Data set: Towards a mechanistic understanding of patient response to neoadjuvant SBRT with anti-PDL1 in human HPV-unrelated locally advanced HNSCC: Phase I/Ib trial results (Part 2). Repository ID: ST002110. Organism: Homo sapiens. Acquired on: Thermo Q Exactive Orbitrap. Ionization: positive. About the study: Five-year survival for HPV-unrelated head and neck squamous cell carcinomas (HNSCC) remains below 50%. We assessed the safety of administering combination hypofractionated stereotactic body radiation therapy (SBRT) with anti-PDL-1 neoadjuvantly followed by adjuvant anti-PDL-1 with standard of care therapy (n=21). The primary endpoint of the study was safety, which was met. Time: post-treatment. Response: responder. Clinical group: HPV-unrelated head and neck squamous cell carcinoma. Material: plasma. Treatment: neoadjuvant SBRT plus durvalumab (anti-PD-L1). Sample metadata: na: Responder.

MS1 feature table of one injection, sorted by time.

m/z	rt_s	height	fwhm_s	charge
183.029	88	3.1e4	13	-
193.989	88	3.1e4	5	-
703.824	88	2.9e4	13	-
213.185	88	2.8e4	4	-
146.081	88	2.6e4	6	-
645.818	88	2.1e4	3	-
208.045	88	8.6e4	21	-
157.122	88	2.2e4	4	-
172.018	89	2.3e4	2	-
237.087	89	8.1e4	24	-
160.133	89	4.3e4	14	-
103.956	89	2.9e4	6	-
188.071	89	2.5e4	5	-
180.034	89	5.2e4	14	-
101.011	89	3.3e4	4	-
226.073	89	3.3e4	13	-
187.008	89	3.2e4	11	-
225.075	89	2.8e4	2	-
195.088	89	2.7e4	2	-
125.060	89	2.3e4	1	-
210.024	90	1.7e5	18	-
99.044	90	1.0e5	55	-
229.055	90	6.6e4	13	-
228.232	90	4.4e4	39	-
153.127	90	3.2e4	45	-
191.956	90	3.1e4	9	-
224.988	90	3.0e4	5	-
205.045	90	3.0e4	13	-
155.991	90	2.9e4	4	-
126.055	90	2.8e4	23	-
208.028	90	2.1e4	3	-
207.016	91	9.3e4	22	-
144.138	91	8.3e4	16	-
103.095	91	6.3e4	16	-
208.014	91	6.2e4	20	-
221.060	91	5.3e4	19	-
118.065	91	4.0e4	11	-
101.096	91	3.8e4	23	-
225.079	91	3.4e4	6	-
139.112	91	3.0e4	23	-
99.092	91	2.6e4	3	-
828.784	91	2.5e4	7	-
117.102	91	6.1e4	15	-
125.529	91	3.4e4	11	-
193.989	91	2.1e4	2	-
236.039	91	1.2e5	21	-
209.092	91	8.1e4	6	-
106.094	91	5.0e4	19	-
658.739	91	4.0e4	14	-
747.698	91	4.0e4	13	-
266.086	91	3.6e4	14	-
240.055	91	3.2e4	14	-
176.128	91	3.2e4	7	-
143.107	91	2.9e4	5	-
235.169	91	2.8e4	23	-
160.097	91	2.6e4	10	-
168.123	91	2.4e4	3	-
146.081	91	2.2e4	6	-
104.107	92	2.8e5	15	-
779.856	92	2.2e5	6	1
125.107	92	1.6e5	17	-
128.107	92	1.1e5	22	-
162.149	92	7.9e4	9	-
127.123	92	5.4e4	13	-
205.016	92	4.9e4	20	-
141.102	92	4.8e4	18	-
199.169	92	3.4e4	42	-
159.113	92	3.4e4	18	-
103.054	92	3.4e4	6	-
230.070	92	3.3e4	17	-
130.123	92	3.2e4	17	-
92.071	92	3.2e4	17	-
139.087	92	3.0e4	11	-
126.091	92	2.7e4	10	-
127.087	92	2.7e4	9	-
222.081	92	4.9e4	13	-
250.075	92	4.2e4	16	-
293.910	92	3.2e4	14	-
254.067	92	2.9e4	9	-
291.975	92	2.5e4	2	-
148.097	93	5.6e4	18	-
101.079	93	5.5e4	12	-
250.038	93	5.2e4	21	-
539.867	93	5.0e4	9	-
757.728	93	4.9e4	13	-
83.085	93	3.1e4	20	-
137.079	93	2.9e4	3	-
185.153	93	2.8e4	6	-
223.080	93	4.7e4	13	-
313.426	93	4.3e4	14	-
707.669	93	3.9e4	12	-
444.852	93	2.6e4	2	-
224.076	94	4.4e5	14	-
252.071	94	3.5e5	18	1
233.055	94	2.6e5	7	1
716.701	94	1.3e5	12	-
674.808	94	9.3e4	12	-
748.698	94	9.0e4	11	1
205.086	94	7.3e4	22	-
634.811	94	5.2e4	9	-
192.053	94	4.4e4	9	-
674.756	94	3.5e4	12	-
251.074	94	3.4e4	15	-
504.899	94	3.3e4	8	-
142.967	94	2.7e4	6	-
213.024	94	2.7e4	5	-
98.955	94	2.5e4	4	-
140.082	94	2.3e4	3	-
488.879	94	3.2e5	19	1
235.071	94	1.2e5	10	-
722.708	94	6.4e4	10	-
375.878	94	5.9e4	13	-
220.051	94	3.6e4	34	-
227.200	94	3.4e4	11	-
173.117	94	2.7e4	3	-
70.073	94	2.4e4	4	-
714.701	95	9.0e4	9	-
120.102	95	3.8e4	15	-
367.892	95	3.6e4	6	-
717.700	95	2.4e5	13	-
280.162	95	1.3e5	62	-
236.074	95	1.1e5	24	-
215.128	95	9.7e4	57	-
318.956	95	9.4e4	7	-
731.704	95	6.7e4	11	-
758.727	95	5.0e4	13	-
712.752	95	4.5e4	13	-
537.897	95	3.4e4	13	-
669.702	95	3.3e4	7	-
698.729	95	3.3e4	11	-
147.065	95	2.9e4	6	-
101.011	95	2.9e4	7	-
187.984	95	2.2e4	2	-
376.878	95	8.4e4	8	-
111.080	95	2.3e4	3	-
377.377	96	1.2e5	11	2
674.834	96	2.2e5	8	-
143.930	96	7.0e4	36	-
292.912	96	5.9e4	18	-
173.081	96	4.7e4	15	-
759.697	96	4.7e4	9	-
232.154	96	3.3e4	3	-
145.980	96	3.0e4	6	-
507.911	96	2.5e4	3	-
718.700	96	7.7e4	10	-
391.284	96	6.6e4	63	-
616.782	96	4.2e4	13	-
165.091	96	2.5e4	6	-
195.088	96	2.3e4	8	-
380.010	97	1.9e5	20	-
362.983	97	1.0e5	24	-
652.733	97	7.3e4	10	-
703.824	97	3.8e4	6	-
69.070	97	3.9e5	16	-
122.534	97	6.2e4	17	-
196.091	97	4.2e4	50	-
209.011	97	3.9e4	22	-
487.870	97	3.7e4	6	-
250.091	97	3.3e4	8	-
85.028	97	2.8e4	6	-
727.708	97	2.8e4	9	-
129.091	97	2.7e4	3	-
213.185	97	2.6e4	5	-
241.216	97	2.4e4	12	-
234.133	98	3.0e4	12	-
127.112	98	2.4e4	1	-
172.169	98	2.9e4	5	-
350.029	99	3.9e4	23	-
88.084	99	1.2e5	17	-
157.086	99	4.2e4	4	-
534.941	99	3.5e4	5	-
149.988	99	3.3e4	5	-
241.040	99	2.7e4	2	-
139.963	99	2.4e4	2	-
157.122	99	2.3e4	5	-
97.040	99	2.2e4	2	-
248.042	100	1.1e5	20	-
245.034	100	9.3e4	20	-
142.549	100	3.3e4	4	-
249.040	100	4.9e4	19	-
101.011	100	3.1e4	3	-
238.014	100	2.8e4	3	-
137.964	100	2.1e4	3	-
88.112	100	1.4e5	9	-
103.050	100	1.1e5	67	-
87.100	100	3.3e4	5	-
408.041	101	3.4e4	7	-
328.983	101	3.0e4	6	-
181.122	101	2.8e4	11	-
197.117	101	2.7e4	2	-
384.965	101	2.7e4	4	-
333.914	101	2.5e4	3	-
291.975	101	4.6e4	4	-
197.992	101	3.5e4	35	-
219.019	101	3.3e4	14	-
126.055	101	2.6e4	4	-
139.050	101	2.5e4	2	-
125.071	101	8.5e4	6	-
255.231	101	5.8e4	63	-
156.966	101	5.4e4	30	-
